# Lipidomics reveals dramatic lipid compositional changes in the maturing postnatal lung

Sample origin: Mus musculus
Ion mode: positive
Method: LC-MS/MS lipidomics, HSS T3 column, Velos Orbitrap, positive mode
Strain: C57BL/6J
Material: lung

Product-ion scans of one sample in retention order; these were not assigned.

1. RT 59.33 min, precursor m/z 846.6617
828.7438 <30>
803.6337 <21>
788.6207 <58>
787.5905 <17>
786.6561 <8>
705.6003 <65>
661.6143 <100>
184.0370 <43>

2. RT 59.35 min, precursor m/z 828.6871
810.7621 <7>
769.5811 <11>
666.6469 <100>
184.0024 <10>

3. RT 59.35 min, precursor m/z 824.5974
683.5814 <4>
185.0751 <11>
184.0717 <100>

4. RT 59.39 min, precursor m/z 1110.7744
948.7488 <32>
786.6456 <18>
624.6077 <100>
606.6448 <18>

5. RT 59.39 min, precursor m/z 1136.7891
1118.6271 <4>
974.6738 <27>
812.7288 <15>
650.6194 <100>
632.6460 <18>

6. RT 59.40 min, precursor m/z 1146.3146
1112.1819 <100>
1111.0507 <12>
1096.2385 <8>
1084.7324 <7>
577.2128 <6>
520.1495 <6>
504.0837 <22>
503.1425 <21>
446.1687 <8>
445.1802 <12>
430.0609 <22>
429.1055 <32>
371.1545 <11>
356.1425 <22>
355.0817 <46>
342.0515 <5>
340.9854 <14>
326.0408 <9>
282.0156 <4>
281.0495 <21>
268.0030 <5>
267.0646 <5>

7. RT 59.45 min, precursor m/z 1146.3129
1111.9341 <5>
1111.2134 <100>
1110.2163 <12>
1095.2808 <5>
873.1584 <5>
651.1182 <6>
577.2556 <4>
503.1638 <23>
445.1790 <13>
429.0612 <67>
371.0844 <11>
355.1130 <67>
341.0009 <23>
325.0121 <6>
281.0831 <16>
267.0682 <6>

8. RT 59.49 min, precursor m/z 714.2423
607.2288 <8>
533.1082 <6>
459.1152 <7>
445.0981 <8>
385.1376 <10>
371.0219 <14>
355.0804 <7>
311.0355 <17>
236.9818 <100>
206.9681 <6>

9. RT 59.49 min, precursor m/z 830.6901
812.7721 <12>
801.3672 <11>
787.5950 <5>
771.6483 <10>
771.0067 <6>
689.6853 <4>
669.4672 <5>
668.6549 <100>
667.6763 <37>
666.6222 <9>
470.3634 <4>
418.4045 <7>
184.1665 <18>

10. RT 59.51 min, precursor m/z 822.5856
681.5762 <26>
395.3488 <11>
184.0719 <100>

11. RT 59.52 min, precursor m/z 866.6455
784.6075 <8>
681.6418 <62>
261.9695 <5>
185.9397 <6>
185.0084 <28>
183.9880 <100>

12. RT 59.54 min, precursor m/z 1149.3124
1114.3167 <100>
1113.5061 <31>
1008.3992 <11>
985.6815 <9>
654.1316 <11>
542.0992 <11>
519.0289 <14>
504.0734 <14>
447.1366 <12>
446.5108 <10>
445.0620 <12>
432.1974 <17>
431.0573 <11>
430.0616 <19>
429.2974 <32>
358.1383 <16>
355.9742 <13>
355.0975 <26>
342.9501 <10>
342.0679 <11>
340.9842 <23>
281.1598 <18>

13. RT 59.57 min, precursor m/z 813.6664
795.6757 <23>
754.4851 <5>
628.6157 <5>
185.9937 <9>
184.9703 <25>
183.9817 <100>

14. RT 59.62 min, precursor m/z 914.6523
896.8250 <24>
896.0543 <7>
865.6918 <27>
855.6537 <26>
854.6576 <33>
836.6842 <5>
832.5051 <5>
827.5853 <7>
795.5500 <5>
789.7018 <8>
788.6985 <7>
731.5684 <14>
729.7289 <17>
720.7242 <11>
604.4801 <27>
599.4872 <28>
586.3985 <17>
585.4781 <47>
568.3464 <9>
550.3427 <21>
354.2295 <16>
184.0105 <100>

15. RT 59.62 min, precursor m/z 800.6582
782.6758 <15>
757.4762 <9>
741.5148 <6>
659.5826 <56>
658.6797 <7>
657.6650 <5>
631.6827 <4>
184.9950 <12>
184.0025 <100>

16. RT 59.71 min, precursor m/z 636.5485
619.4846 <100>
601.5069 <44>
363.2950 <8>
341.2509 <8>
339.2407 <8>
337.2372 <11>
335.2035 <7>
313.2346 <18>
289.2143 <5>

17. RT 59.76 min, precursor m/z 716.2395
698.5588 <15>
609.2449 <5>
575.5114 <31>
461.1339 <7>
447.1348 <5>
392.3365 <8>
387.1235 <4>
378.2308 <66>
373.1369 <10>
371.0378 <8>
364.2585 <28>
357.1296 <4>
353.3067 <8>
339.3595 <16>
313.0571 <12>
312.0401 <4>
311.0555 <12>
239.0538 <54>
238.0469 <38>
237.0434 <100>
207.0700 <7>
184.1347 <18>

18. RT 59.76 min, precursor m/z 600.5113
523.4493 <74>
495.4096 <50>
383.2968 <16>
355.8501 <5>
355.2115 <100>
327.2144 <100>

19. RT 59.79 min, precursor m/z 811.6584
793.6469 <20>
752.5043 <16>
751.5074 <13>
670.5854 <7>
183.9913 <100>

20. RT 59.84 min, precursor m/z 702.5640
685.5574 <100>
684.7685 <7>
667.5563 <8>
597.5313 <41>
407.3466 <31>
405.3340 <20>
390.2796 <5>
364.2896 <29>
339.3141 <8>

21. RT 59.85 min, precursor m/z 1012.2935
995.0900 <9>
978.3330 <59>
965.0657 <12>
964.2384 <100>
963.0017 <6>
948.1345 <12>
802.6964 <8>
794.5259 <9>
788.7260 <23>
519.2219 <6>
504.0909 <43>
503.1961 <35>
445.1970 <9>
430.1660 <59>
429.1153 <83>
371.2454 <9>
356.0616 <37>
355.0776 <38>
342.0367 <12>
341.0686 <21>
282.0515 <11>
281.0579 <39>

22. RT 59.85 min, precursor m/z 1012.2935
977.4318 <31>
975.9233 <4>
963.2808 <100>
962.5946 <23>
961.4138 <5>
952.6547 <6>
947.2057 <7>
814.4973 <6>
813.6190 <5>
725.1365 <15>
519.2217 <8>
503.8181 <4>
503.0153 <68>
445.0953 <7>
429.0619 <65>
414.8768 <7>
371.0458 <15>
355.0490 <52>
341.0125 <25>
324.9564 <12>
281.0654 <29>
248.9798 <5>

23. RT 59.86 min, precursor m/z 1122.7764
1104.8013 <100>
960.7562 <8>
942.8123 <19>
780.7343 <5>
636.6080 <6>
618.6022 <38>
600.6462 <4>

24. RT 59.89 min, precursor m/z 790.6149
605.5239 <5>
185.9975 <11>
184.9899 <26>
184.0047 <100>

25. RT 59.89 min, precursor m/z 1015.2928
980.4097 <23>
966.1666 <100>
623.4803 <29>
506.1293 <20>
505.2164 <20>
504.1339 <17>
503.0396 <20>
448.0348 <9>
432.0422 <16>
431.1850 <19>
430.1489 <16>
429.0714 <26>
371.1337 <10>
357.0527 <12>
356.0199 <11>
355.0767 <22>
340.9534 <14>
311.2581 <8>
283.2728 <9>
282.0472 <19>
281.0005 <22>
266.8679 <9>

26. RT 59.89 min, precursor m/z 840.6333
781.6377 <5>
655.5453 <51>
184.9080 <13>
183.9730 <100>

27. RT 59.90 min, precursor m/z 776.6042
758.5751 <14>
733.5481 <11>
652.5916 <20>
635.6288 <5>
498.3143 <8>
497.3843 <10>
496.3976 <4>
392.2742 <70>
390.2611 <6>
385.2322 <27>
237.0696 <6>
186.0393 <5>
184.9572 <12>
184.0321 <100>

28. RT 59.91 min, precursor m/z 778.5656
392.2896 <10>
387.2865 <43>
264.2666 <4>
186.0758 <8>
185.0754 <18>
184.0718 <100>

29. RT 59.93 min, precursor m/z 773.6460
756.5776 <17>
633.5652 <6>
496.2780 <27>
184.9717 <13>
183.9894 <100>

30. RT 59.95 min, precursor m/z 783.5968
765.6194 <25>
724.5551 <22>
642.5952 <96>
641.6390 <5>
621.6272 <45>
620.6203 <12>
605.6886 <12>
604.5089 <5>
603.5955 <100>
602.6075 <23>
591.6200 <5>
395.2822 <23>
394.2810 <53>
393.2947 <57>
392.2788 <37>
391.2967 <23>
390.3005 <21>
389.2460 <9>
184.0184 <12>
